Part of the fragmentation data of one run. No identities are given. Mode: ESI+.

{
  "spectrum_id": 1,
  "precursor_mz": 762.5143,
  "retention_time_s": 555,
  "m_z": [762.5102, 760.5368, 760.0331, 759.5361, 759.4573, 759.1122, 755.5518, 740.4812, 739.5162, 727.9839, 718.4767, 715.3267, 711.4960, 710.4871, 624.8318, 556.7670, 556.7157, 545.3668, 488.7668, 447.3010, 430.9169, 420.9520, 352.8846, 226.9520, 195.0975, 158.9627, 157.1192, 101.0697, 99.0790, 90.9780],
  "intensity": [100, 9, 9, 2, 3, 2, 2, 2, 6, 4, 3, 2, 2, 3, 2, 4, 2, 3, 2, 3, 4, 3, 2, 9, 2, 3, 4, 5, 3, 2]
}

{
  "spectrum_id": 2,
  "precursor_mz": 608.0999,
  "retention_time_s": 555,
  "m_z": [605.4072, 563.3723, 496.8363, 447.2988, 445.2747, 409.7710, 380.2309, 338.1015, 337.1053, 336.9256, 248.1728, 226.9639, 213.1072, 132.9818, 117.0897, 81.0300],
  "intensity": [49, 56, 51, 46, 39, 38, 29, 34, 47, 40, 43, 41, 30, 32, 100, 31]
}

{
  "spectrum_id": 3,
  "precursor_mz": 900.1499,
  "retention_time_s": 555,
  "m_z": [900.1426, 898.1760, 897.6855, 896.5864, 896.0734, 880.9621, 880.6071, 853.5931, 842.5771, 842.2485, 841.8490, 836.0311, 814.5397, 795.5645, 737.4907, 677.4459, 621.4296, 619.3967, 563.3805, 505.3270, 498.9047, 389.2493, 320.8610, 314.2006, 234.1861, 233.1732, 226.9490, 216.9220, 175.1340, 158.9632, 99.0797],
  "intensity": [100, 12, 11, 12, 11, 15, 14, 12, 11, 15, 12, 12, 14, 19, 19, 20, 36, 14, 25, 16, 14, 11, 11, 16, 11, 15, 69, 14, 17, 13, 11]
}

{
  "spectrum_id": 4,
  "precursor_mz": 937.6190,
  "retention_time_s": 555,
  "m_z": [937.6130, 936.0350, 934.6544, 933.6598, 904.1252, 903.6237, 903.5021, 903.1318, 902.8677, 902.6252, 902.1258, 901.6207, 900.6475, 893.6268, 880.2698, 867.5547, 865.1086, 863.7897, 699.5689, 634.8778, 566.9079, 492.3405, 430.9150, 406.7196, 394.7521, 362.9272, 337.1126, 311.1567, 254.9392, 252.8762, 243.9412, 233.1344, 226.9509, 200.9533, 147.1134, 80.9414],
  "intensity": [16, 4, 7, 4, 27, 47, 11, 100, 4, 99, 15, 14, 4, 4, 5, 4, 4, 4, 5, 6, 7, 4, 5, 4, 5, 11, 4, 4, 4, 4, 6, 3, 26, 7, 4, 4]
}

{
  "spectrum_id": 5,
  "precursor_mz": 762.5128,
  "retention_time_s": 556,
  "m_z": [762.5132, 760.5433, 760.0339, 756.6788, 740.0089, 739.4942, 728.4902, 727.4692, 705.4632, 585.4011, 539.3603, 525.8486, 362.9272, 344.8980, 338.0994, 284.8089, 235.1681, 226.9514, 206.1413, 184.8892, 157.1270, 101.0705],
  "intensity": [100, 6, 8, 2, 6, 3, 3, 2, 2, 2, 2, 2, 5, 2, 2, 3, 2, 11, 3, 2, 2, 8]
}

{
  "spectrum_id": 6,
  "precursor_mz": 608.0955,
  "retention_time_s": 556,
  "m_z": [605.4353, 564.3840, 563.3801, 505.3320, 447.2876, 445.2827, 389.2527, 291.2161, 287.1924, 273.1803, 247.8332, 244.1682, 215.1474, 200.9556, 184.8839, 175.1333, 157.1041],
  "intensity": [22, 23, 35, 25, 68, 22, 60, 23, 24, 21, 100, 32, 21, 20, 21, 31, 21]
}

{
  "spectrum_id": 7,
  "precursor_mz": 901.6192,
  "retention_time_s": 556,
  "m_z": [901.6155, 899.9452, 899.6534, 899.2950, 899.1454, 898.9260, 898.1613, 897.6173, 892.1348, 880.9222, 853.5837, 842.2342, 795.5404, 737.5072, 679.4660, 587.5514, 564.3762, 563.3809, 505.3340, 447.2911, 430.9110, 389.2555, 369.7548, 362.9232, 233.1736, 226.9509, 158.9631, 117.0896],
  "intensity": [100, 8, 9, 7, 6, 4, 4, 5, 5, 4, 9, 5, 6, 8, 9, 8, 5, 9, 6, 6, 6, 4, 4, 7, 5, 23, 5, 7]
}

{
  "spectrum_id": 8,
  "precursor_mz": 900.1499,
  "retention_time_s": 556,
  "m_z": [900.1526, 874.1107, 795.5494, 793.5305, 778.5422, 737.5073, 691.3395, 680.4536, 679.4586, 677.4363, 621.4141, 619.3993, 588.5546, 564.3712, 563.3691, 505.3366, 487.3257, 447.2883, 445.2755, 420.8890, 389.2604, 327.8930, 313.2003, 226.9503, 184.8856, 175.1336, 157.1221, 117.0930, 115.0764, 87.0426],
  "intensity": [100, 13, 16, 11, 11, 25, 11, 14, 31, 14, 26, 11, 14, 11, 19, 18, 11, 13, 14, 17, 15, 14, 15, 77, 15, 32, 13, 12, 15, 14]
}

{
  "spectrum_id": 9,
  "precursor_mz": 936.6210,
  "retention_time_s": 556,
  "m_z": [934.6919, 933.7390, 933.6848, 933.6451, 933.1185, 905.6500, 905.1364, 904.6385, 904.4069, 904.1546, 903.6266, 903.1273, 902.6245, 902.5065, 902.1326, 901.6346, 901.2112, 884.8770, 880.2626, 873.5811, 873.1002, 854.0777, 761.5911, 702.8744, 634.8831, 609.4080, 603.4006, 474.3121, 456.8359, 430.9131, 369.1157, 362.9229, 226.9515, 216.9193, 158.9617, 90.9770],
  "intensity": [7, 5, 7, 6, 8, 3, 5, 8, 5, 13, 48, 100, 88, 3, 9, 5, 3, 3, 5, 4, 4, 3, 3, 5, 3, 3, 3, 3, 3, 11, 4, 12, 16, 4, 5, 4]
}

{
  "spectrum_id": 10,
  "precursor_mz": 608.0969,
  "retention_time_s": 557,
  "m_z": [605.3948, 604.4075, 563.3737, 561.3716, 505.3337, 496.3337, 466.2996, 447.2892, 438.2872, 389.2527, 371.2401, 325.2197, 305.8709, 267.1765, 248.1651, 247.8285, 244.1675, 233.1723, 215.1414, 186.1222, 175.1357, 117.0893, 99.0803],
  "intensity": [35, 34, 48, 31, 67, 36, 36, 38, 38, 35, 33, 35, 40, 39, 100, 47, 50, 40, 48, 59, 70, 60, 51]
}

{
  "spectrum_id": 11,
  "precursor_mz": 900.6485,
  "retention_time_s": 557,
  "m_z": [900.6562, 899.1183, 897.6107, 880.5959, 880.2584, 872.5861, 853.5920, 842.2601, 795.5376, 737.5006, 679.4614, 622.4308, 621.4125, 587.5535, 564.3807, 563.3755, 505.3386, 447.3010, 362.9280, 352.8017, 331.2080, 302.2070, 226.9520, 175.1309],
  "intensity": [100, 17, 25, 25, 23, 20, 19, 18, 37, 42, 53, 19, 26, 20, 28, 41, 55, 37, 19, 18, 32, 17, 91, 20]
}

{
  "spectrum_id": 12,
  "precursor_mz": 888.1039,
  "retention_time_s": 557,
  "m_z": [888.1016, 886.5903, 886.5251, 885.6487, 885.5895, 865.6074, 865.0994, 864.6044, 864.0886, 853.6002, 796.5458, 738.5128, 737.5005, 651.8636, 621.4241, 621.4041, 563.3664, 505.3557, 447.2914, 389.2440, 360.2427, 352.8906, 302.2039, 273.1853, 244.1648, 233.1704, 226.9542, 215.1428, 186.1201, 184.8908, 175.1324, 157.1255, 133.0855, 117.0898, 87.0437, 81.0320],
  "intensity": [100, 44, 4, 6, 4, 6, 13, 8, 6, 5, 4, 4, 10, 4, 7, 6, 7, 4, 6, 7, 5, 4, 5, 8, 5, 11, 8, 9, 7, 4, 10, 6, 5, 10, 4, 4]
}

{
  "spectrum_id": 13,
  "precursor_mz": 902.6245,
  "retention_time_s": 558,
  "m_z": [902.6255, 900.6485, 900.1497, 899.6417, 899.1453, 873.5989, 873.0840, 872.5804, 737.5062, 679.4529, 621.4158, 563.3778, 447.2887, 226.9500, 175.1299],
  "intensity": [100, 5, 5, 1, 1, 1, 1, 1, 1, 1, 1, 1, 1, 1, 1]
}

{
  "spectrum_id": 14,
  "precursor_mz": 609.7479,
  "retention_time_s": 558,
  "m_z": [609.7477, 563.3683, 506.3429, 505.3324, 503.3166, 496.3316, 448.2886, 447.2876, 438.2869, 409.7631, 409.2630, 380.2457, 305.8709, 273.1745, 267.1742, 247.8303, 244.1670, 233.1739, 215.1458, 184.8863, 175.1334, 157.1050, 117.0901, 101.0959, 81.0317],
  "intensity": [100, 1, 1, 1, 1, 1, 1, 1, 1, 1, 1, 1, 1, 1, 1, 2, 1, 1, 1, 1, 1, 1, 1, 1, 1]
}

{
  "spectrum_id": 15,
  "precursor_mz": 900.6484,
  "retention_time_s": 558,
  "m_z": [900.6522, 880.6125, 872.5850, 853.5856, 841.9197, 841.5927, 795.5472, 738.5065, 737.5070, 680.4700, 679.4641, 622.4363, 621.4144, 563.3753, 505.3377, 447.2932, 430.9164, 389.2489, 331.2101, 302.2078, 255.1612, 233.1777, 226.9529, 175.1357, 117.0915],
  "intensity": [100, 7, 15, 14, 7, 7, 18, 9, 17, 12, 20, 9, 19, 17, 15, 16, 11, 12, 10, 7, 7, 8, 14, 10, 13]
}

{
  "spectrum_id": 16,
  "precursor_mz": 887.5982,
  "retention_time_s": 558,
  "m_z": [887.6028, 885.6266, 885.1194, 884.9324, 884.6093, 865.6044, 865.5590, 865.0925, 864.5938, 864.0807, 853.5764, 796.5443, 748.9871, 737.5049, 720.4933, 719.8721, 679.4647, 649.4354, 621.4103, 561.3660, 447.2973, 331.2266, 302.7094, 274.1879, 273.1842, 244.1678, 233.1719, 226.9513, 186.1219, 175.1329, 175.0967, 157.1165, 117.0888, 101.0962, 99.0799, 81.0303],
  "intensity": [100, 12, 7, 3, 3, 5, 3, 13, 9, 4, 4, 4, 3, 7, 3, 3, 10, 3, 4, 3, 4, 7, 5, 3, 7, 6, 4, 9, 5, 7, 3, 3, 10, 4, 4, 5]
}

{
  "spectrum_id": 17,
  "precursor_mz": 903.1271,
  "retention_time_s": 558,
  "m_z": [903.1269, 901.6197, 901.1508, 900.6516, 900.1494, 899.6417, 899.6072, 873.6047, 873.0828, 872.5745, 795.5435, 679.4598, 621.4160, 563.3790, 505.3316, 447.2928, 226.9519, 117.0918],
  "intensity": [100, 10, 3, 5, 5, 1, 1, 1, 1, 1, 1, 1, 1, 1, 1, 1, 1, 1]
}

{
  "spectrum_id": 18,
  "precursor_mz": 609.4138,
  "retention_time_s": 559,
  "m_z": [609.4139, 505.3336, 487.3190, 447.2894, 438.2871, 409.2640, 389.2518, 331.2120, 267.1782, 247.8293, 244.1642, 233.1705, 228.8163, 215.1444, 186.1243],
  "intensity": [100, 1, 1, 1, 1, 1, 1, 1, 1, 1, 1, 1, 1, 1, 1]
}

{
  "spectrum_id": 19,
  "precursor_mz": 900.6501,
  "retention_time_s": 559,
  "m_z": [900.6498, 899.1390, 873.0806, 872.5657, 865.6050, 853.5841, 796.5538, 795.5438, 738.5154, 737.4989, 735.4983, 680.4728, 679.4573, 621.4305, 620.4163, 564.3749, 563.3782, 561.3558, 505.3305, 503.3134, 447.2910, 389.2530, 331.2108, 273.1866, 226.9486, 197.1185, 175.1350, 157.1230, 117.0920, 99.0816],
  "intensity": [100, 9, 11, 13, 8, 16, 11, 30, 20, 24, 10, 15, 39, 26, 9, 11, 31, 11, 17, 8, 8, 27, 8, 9, 21, 9, 14, 9, 11, 10]
}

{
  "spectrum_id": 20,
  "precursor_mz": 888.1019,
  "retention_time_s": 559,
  "m_z": [888.1053, 886.5922, 885.6309, 884.6067, 865.0995, 864.5961, 863.5938, 795.5491, 737.5007, 736.4920, 679.4725, 677.4370, 621.4182, 564.3857, 563.3788, 505.3378, 503.3222, 447.2999, 389.2534, 360.2466, 331.2187, 313.2023, 302.2062, 273.1867, 244.1660, 233.1710, 226.9533, 186.1206, 175.1345, 157.1237, 157.1072, 117.0876, 115.0785, 101.0963, 99.0797, 81.0302],
  "intensity": [100, 24, 5, 3, 12, 9, 3, 4, 4, 3, 6, 4, 10, 3, 6, 9, 3, 6, 5, 3, 5, 4, 8, 7, 4, 4, 5, 5, 8, 5, 3, 8, 3, 3, 5, 3]
}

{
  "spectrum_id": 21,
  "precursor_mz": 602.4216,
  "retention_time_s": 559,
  "m_z": [600.4002, 600.0667, 599.7323, 599.3975, 553.3727, 525.8643, 505.3372, 496.3275, 467.3323, 467.3033, 458.3051, 448.2977, 447.2942, 438.2824, 409.7755, 409.2626, 389.2519, 380.2428, 365.1347, 362.9251, 331.2259, 313.1978, 305.8753, 302.7101, 273.1837, 267.1786, 247.8308, 233.1697, 228.8199, 226.9518, 215.1454, 186.1239, 175.1332, 158.9650, 117.0910, 81.0318],
  "intensity": [31, 67, 61, 100, 13, 13, 20, 13, 13, 15, 16, 17, 47, 31, 14, 44, 23, 32, 13, 16, 16, 20, 23, 29, 23, 23, 40, 15, 34, 44, 27, 33, 22, 17, 56, 26]
}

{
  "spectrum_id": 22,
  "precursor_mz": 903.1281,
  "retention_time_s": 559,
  "m_z": [903.1289, 901.6154, 901.1514, 900.6505, 900.1477, 899.1393, 873.5797, 873.0800, 872.5733, 795.5462, 737.5155, 679.4687, 621.4217, 563.3777, 175.1353],
  "intensity": [100, 9, 3, 4, 5, 1, 1, 1, 1, 1, 1, 1, 1, 1, 1]
}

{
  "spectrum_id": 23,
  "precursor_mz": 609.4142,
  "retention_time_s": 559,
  "m_z": [609.4147, 563.3821, 505.3340, 447.2906, 445.2791, 409.2604, 389.2491, 331.2086, 325.2194, 313.1987, 305.8726, 267.1812, 248.1609, 215.1450, 186.1250, 117.0905, 99.0784],
  "intensity": [100, 1, 1, 1, 1, 1, 1, 1, 1, 1, 1, 1, 1, 1, 1, 1, 1]
}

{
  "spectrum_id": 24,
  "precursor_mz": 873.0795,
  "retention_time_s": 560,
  "m_z": [873.0820, 871.0999, 870.6025, 870.4791, 870.2443, 870.1030, 865.2127, 850.5805, 850.0786, 849.5812, 844.0687, 843.5609, 827.5621, 827.0942, 826.5773, 821.5341, 821.0588, 820.5454, 786.0106, 730.8712, 679.4626, 646.9407, 634.8636, 566.8858, 563.3919, 534.3321, 362.9343, 359.2004, 357.1898, 258.1602, 255.1631, 226.9485, 158.9638, 145.0882, 87.0450, 81.0294],
  "intensity": [100, 4, 7, 1, 1, 9, 1, 4, 6, 8, 1, 1, 1, 1, 1, 1, 2, 1, 1, 1, 1, 1, 1, 1, 1, 1, 1, 1, 1, 1, 1, 4, 2, 1, 3, 1]
}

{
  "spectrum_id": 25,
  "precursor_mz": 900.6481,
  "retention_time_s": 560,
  "m_z": [900.6533, 899.1308, 873.0915, 872.5813, 854.5919, 853.5770, 841.9161, 796.5490, 795.5446, 738.5090, 737.5039, 735.4896, 679.4593, 621.4229, 564.3749, 563.3786, 506.3359, 505.3338, 447.2936, 445.2784, 389.2485, 331.2289, 313.1970, 302.2048, 226.9501, 117.0908, 87.0439, 81.0304],
  "intensity": [100, 12, 11, 14, 13, 25, 25, 15, 20, 13, 32, 12, 39, 36, 12, 42, 10, 39, 31, 12, 23, 11, 14, 12, 22, 19, 12, 15]
}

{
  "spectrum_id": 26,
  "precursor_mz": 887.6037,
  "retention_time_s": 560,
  "m_z": [887.6022, 885.6290, 885.1180, 884.1216, 866.1210, 865.6216, 865.1020, 864.6000, 853.5842, 835.5841, 796.5620, 795.5564, 793.5403, 737.4912, 679.4691, 622.4358, 621.4296, 563.3718, 561.3602, 505.3353, 447.2937, 410.8514, 389.2499, 360.2495, 331.2292, 302.2126, 273.1856, 226.9526, 215.1434, 206.1400, 159.1371, 157.1219, 117.0908, 115.0738, 101.0957, 99.0805],
  "intensity": [100, 10, 5, 2, 2, 2, 7, 5, 3, 2, 2, 2, 2, 3, 5, 2, 3, 2, 3, 5, 2, 2, 4, 2, 3, 4, 6, 3, 6, 3, 2, 3, 6, 2, 2, 4]
}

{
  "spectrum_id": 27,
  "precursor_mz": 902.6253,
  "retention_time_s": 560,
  "m_z": [902.6263, 900.6495, 900.1489, 899.6422, 873.0831, 872.5749, 737.5036, 679.4574, 621.4218, 505.3376, 447.2913],
  "intensity": [100, 4, 4, 1, 1, 1, 1, 1, 1, 1, 1]
}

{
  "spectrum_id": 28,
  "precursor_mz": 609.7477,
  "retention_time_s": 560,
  "m_z": [609.7485, 563.3800, 505.3356, 503.3224, 447.2930, 438.2870, 409.2664, 389.2478, 331.2059, 325.2261, 273.1880, 267.1797, 247.8297, 215.1426, 99.0803, 81.0320],
  "intensity": [100, 1, 1, 1, 1, 1, 1, 1, 1, 1, 1, 1, 1, 1, 1, 1]
}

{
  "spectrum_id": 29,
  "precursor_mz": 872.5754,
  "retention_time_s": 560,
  "m_z": [872.5783, 870.8547, 870.6024, 870.0961, 864.8022, 851.0817, 850.5747, 850.0793, 849.9863, 849.5726, 849.4874, 844.0476, 828.0941, 827.0764, 820.5553, 798.0406, 791.5274, 770.5358, 705.4366, 589.3633, 559.5101, 533.3230, 509.8227, 498.8920, 451.2711, 430.9120, 393.2373, 362.9261, 287.1824, 226.9520, 203.1265, 200.9512, 200.1229, 158.9645, 145.0847, 87.0433],
  "intensity": [100, 1, 8, 8, 1, 1, 3, 8, 1, 8, 1, 1, 1, 1, 2, 1, 1, 1, 1, 1, 1, 1, 1, 1, 1, 1, 1, 1, 1, 4, 1, 1, 1, 1, 1, 4]
}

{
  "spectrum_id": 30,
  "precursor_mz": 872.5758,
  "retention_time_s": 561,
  "m_z": [872.5777, 871.0400, 870.6036, 870.1060, 868.5557, 867.4144, 851.5920, 851.0833, 850.5764, 850.0771, 849.5779, 843.5604, 827.0723, 827.0052, 826.5831, 821.5706, 821.0695, 820.5468, 797.5391, 795.5377, 719.5005, 649.4144, 566.8788, 534.3676, 498.8938, 487.3195, 475.2831, 430.9144, 362.9199, 229.1428, 228.9546, 226.9497, 203.1280, 158.9602, 115.0751, 87.0449],
  "intensity": [100, 1, 12, 10, 1, 1, 1, 1, 4, 5, 7, 2, 2, 1, 1, 1, 1, 1, 1, 1, 1, 1, 1, 1, 1, 1, 1, 1, 1, 1, 1, 3, 1, 1, 1, 2]
}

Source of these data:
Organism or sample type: Homo sapiens
Acquired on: maXis
Preparation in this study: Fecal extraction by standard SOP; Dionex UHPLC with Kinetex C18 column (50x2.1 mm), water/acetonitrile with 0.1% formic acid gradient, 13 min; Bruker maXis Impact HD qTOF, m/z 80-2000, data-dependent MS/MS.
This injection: material: feces
Data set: Danone fermentation study
Accession: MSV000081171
